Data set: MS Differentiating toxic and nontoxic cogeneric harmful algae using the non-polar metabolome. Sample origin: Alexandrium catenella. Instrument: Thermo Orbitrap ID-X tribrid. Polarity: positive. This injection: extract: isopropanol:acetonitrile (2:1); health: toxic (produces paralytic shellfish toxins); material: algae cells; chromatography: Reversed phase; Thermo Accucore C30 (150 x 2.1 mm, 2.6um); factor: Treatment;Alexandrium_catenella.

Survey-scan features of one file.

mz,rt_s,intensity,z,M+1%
805.450,138,1.4e6,1,50
350.327,138,1.3e6,1,22
603.415,138,1.1e6,2,63
848.588,138,1.1e6,-,-
818.505,138,1.0e6,-,-
783.552,138,7.8e5,-,-
488.794,138,5.1e5,2,56
610.431,138,4.9e5,-,-
772.536,139,3.1e6,1,49
1008.589,139,2.7e6,1,63
494.803,139,7.4e5,2,92
487.795,139,6.3e5,-,-
506.849,139,5.9e5,2,63
835.576,139,5.3e5,-,-
742.421,139,5.0e5,-,-
672.526,139,5.1e6,1,43
992.594,139,1.8e6,1,58
820.557,139,1.7e6,1,38
862.604,139,1.5e6,-,-
581.401,139,1.4e6,2,47
990.579,139,1.3e6,1,58
559.388,139,1.3e6,2,65
427.303,139,1.2e6,1,20
840.539,139,1.1e6,1,65
501.811,139,1.1e6,2,83
784.468,139,1.0e6,1,57
537.375,139,1.0e6,2,59
714.390,139,9.6e5,1,42
422.348,139,7.7e5,-,-
816.562,139,7.5e5,1,58
620.392,139,6.6e5,1,43
820.584,139,6.3e5,-,-
1044.704,139,6.1e5,1,104
387.311,139,5.9e5,-,-
354.337,139,5.8e5,-,-
1088.730,139,5.3e5,1,59
1456.936,140,3.1e6,1,89
1473.963,140,2.5e6,1,88
864.620,140,1.6e6,1,53
836.552,140,1.0e6,1,53
1000.677,140,8.3e5,1,51
920.589,140,8.2e5,-,-
1439.910,140,7.5e5,1,76
902.578,140,7.3e5,-,-
908.625,140,4.9e5,1,66
804.562,140,4.2e6,1,56
624.447,140,2.3e6,1,44
802.547,140,1.6e6,1,48
629.347,140,1.4e6,1,41
515.362,140,1.0e6,2,37
849.592,140,8.0e5,-,-
936.583,140,7.0e5,1,52
896.573,140,6.5e5,1,39
776.510,140,5.4e5,1,52
942.630,140,5.3e5,1,57
882.525,141,1.5e6,1,43
734.521,141,1.0e6,-,-
956.651,141,9.9e5,1,41
910.604,141,7.0e5,1,56
734.463,141,6.9e5,1,39
968.664,141,6.4e5,1,70
706.489,141,6.4e5,-,-
589.429,141,5.2e5,-,-
960.683,141,5.1e5,1,39
910.640,141,1.9e6,1,64
400.426,141,8.0e5,-,-
846.609,142,3.3e6,1,57
868.599,142,1.1e6,1,28
878.599,142,9.4e5,1,72
880.613,142,9.1e5,1,46
916.657,142,8.0e5,1,59
923.636,142,7.1e5,-,-
980.719,143,3.6e6,1,58
1775.216,143,1.6e6,1,113
862.604,143,1.5e6,-,-
862.647,143,1.3e6,1,49
952.687,143,1.1e6,1,51
836.587,143,1.1e6,1,55
917.554,143,1.0e6,1,48
872.631,143,9.9e5,1,45
1260.011,143,9.4e5,-,-
938.672,143,8.3e5,1,66
906.672,143,7.8e5,1,51
828.605,143,7.4e5,1,65
824.573,143,5.6e5,1,43
825.567,143,1.8e6,1,45
807.556,143,1.8e6,1,32
861.589,143,1.7e6,1,68
843.578,143,1.6e6,1,44
818.620,143,1.2e6,1,54
720.505,143,8.9e5,-,-
792.561,143,8.5e5,1,55
1234.888,143,7.5e5,-,-
849.476,143,5.0e5,1,58
452.395,144,4.6e6,1,25
501.376,144,3.2e6,1,23
1010.656,144,1.4e6,1,59
545.403,144,1.0e6,-,-
850.604,144,9.7e5,1,70
1239.844,144,9.3e5,1,66
784.578,144,9.2e5,1,44
820.557,144,8.0e5,1,60
748.535,144,7.9e5,1,59
826.511,144,6.3e5,1,41
819.545,144,6.1e5,-,-
435.368,144,5.8e5,-,-
789.534,144,5.4e5,-,-
415.237,144,4.6e5,-,-
457.350,144,5.2e6,1,25
708.544,144,4.2e6,-,-
846.573,144,3.0e6,1,51
713.511,144,3.0e6,1,44
353.266,144,2.8e6,1,23
848.588,144,2.7e6,-,-
703.588,144,2.5e6,-,-
798.573,144,2.1e6,1,34
844.521,144,2.0e6,1,52
815.527,144,1.9e6,1,48
374.307,144,1.8e6,1,17
920.587,144,1.1e6,1,64
779.550,144,9.7e5,-,-
1015.612,144,9.1e5,1,66
854.576,144,9.0e5,1,32
676.479,144,8.3e5,1,56
348.311,144,8.2e5,-,-
340.394,144,8.1e5,-,-
533.255,144,7.7e5,-,-
831.466,144,7.5e5,1,67
722.521,144,7.0e5,1,53
1360.070,144,6.9e5,1,79
823.576,144,6.3e5,-,-
800.516,144,6.2e5,-,-
173.448,144,6.1e5,-,-
707.503,144,5.8e5,1,58
509.345,144,5.1e5,-,-
357.281,144,5.1e5,-,-
775.471,144,4.8e5,-,-
685.578,145,2.8e6,-,-
864.584,145,1.8e6,1,62
331.284,145,1.6e6,-,-
774.594,145,1.5e6,1,42
846.536,145,1.5e6,1,46
427.195,145,1.3e6,-,-
828.547,145,1.2e6,1,48
811.520,145,5.8e5,-,-
851.492,145,5.7e5,1,48
1760.085,145,5.2e5,1,89
413.324,145,4.4e6,1,27
828.526,145,1.4e6,1,59
313.274,145,1.3e6,1,25
735.523,145,7.8e5,1,36
712.515,145,6.8e5,-,-
902.530,145,6.8e5,-,-
1743.058,145,4.7e5,1,84
408.308,146,4.3e6,1,22
408.368,146,3.5e6,1,24
822.534,146,3.1e6,1,39
730.568,146,2.7e6,1,36
406.329,146,1.8e6,1,22
391.342,146,1.8e6,1,23
833.481,146,1.4e6,1,41
940.651,146,1.4e6,1,72
849.592,146,1.4e6,1,33
740.552,146,1.1e6,1,34
582.407,146,9.8e5,-,-
691.497,146,8.5e5,-,-
826.604,146,8.1e5,1,27
654.437,146,7.3e5,1,45
659.392,146,5.8e5,1,34
827.583,146,5.8e5,1,69
660.424,146,5.7e5,-,-
809.572,146,5.7e5,1,67
835.497,146,5.2e5,1,61
908.661,146,3.7e6,1,60
686.542,146,3.3e6,1,40
643.436,146,3.3e6,1,45
900.599,146,2.6e6,1,70
625.425,146,2.5e6,1,41
347.316,146,2.2e6,1,31
228.196,146,1.5e6,1,18
628.195,146,1.4e6,1,32
565.404,146,1.3e6,1,40
338.342,146,1.1e6,-,-
950.708,146,1.0e6,1,68
369.298,146,9.6e5,-,-
760.536,146,7.8e5,-,-
732.616,146,7.6e5,1,43
714.605,146,7.3e5,-,-
990.579,146,6.7e5,1,76
828.562,146,6.4e5,-,-
582.458,146,5.6e5,-,-
250.178,146,4.9e5,-,-
702.552,146,4.7e5,1,51
364.342,147,2.7e6,1,20
1002.680,147,1.2e6,1,52
812.589,147,1.0e6,1,55
897.561,147,7.9e5,-,-
430.353,147,7.3e5,-,-
384.347,147,7.0e5,1,33
647.471,147,5.9e5,-,-
